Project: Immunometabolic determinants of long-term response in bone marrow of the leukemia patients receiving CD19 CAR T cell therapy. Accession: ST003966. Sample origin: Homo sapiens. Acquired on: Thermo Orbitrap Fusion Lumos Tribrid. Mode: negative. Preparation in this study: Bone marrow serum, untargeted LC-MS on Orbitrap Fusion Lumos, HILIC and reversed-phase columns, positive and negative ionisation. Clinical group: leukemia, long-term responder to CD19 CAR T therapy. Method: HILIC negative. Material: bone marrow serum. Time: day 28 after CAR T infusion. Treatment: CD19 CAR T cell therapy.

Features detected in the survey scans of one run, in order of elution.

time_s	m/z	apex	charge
341	321.1708	8.3e4	-
341	245.0931	7.2e4	-
342	485.1012	1.2e6	1
342	581.2413	3.1e5	1
342	241.0749	1.6e5	-
342	433.2363	2.0e5	-
342	261.6307	1.2e5	-
342	129.0364	1.0e5	-
343	532.2357	2.8e5	-
343	185.9626	2.4e5	-
343	255.6207	2.0e5	-
343	124.9913	1.7e5	-
343	112.9893	1.6e5	-
343	163.0068	7.2e4	-
343	235.9536	1.1e5	-
344	141.0921	1.5e5	-
344	224.0789	5.4e5	-
344	194.9059	3.9e5	-
344	277.0052	2.5e5	-
344	272.8832	2.1e5	-
344	469.1719	1.9e5	-
344	232.9247	1.7e5	-
344	348.1780	1.4e5	-
344	208.9346	1.3e5	-
344	236.9529	1.0e5	-
344	286.9120	8.5e4	-
344	213.0381	8.1e4	-
344	313.9311	7.0e4	-
345	497.2760	3.7e5	1
345	117.9286	3.5e5	-
345	195.0523	2.4e5	-
345	261.0292	1.9e5	-
345	134.0611	8.4e4	-
345	304.0803	8.2e4	-
346	178.0510	1.4e6	1
346	501.0962	8.8e5	1
346	118.9269	8.4e4	-
346	512.2689	1.1e6	1
346	511.3027	2.9e5	-
346	313.1195	2.7e5	-
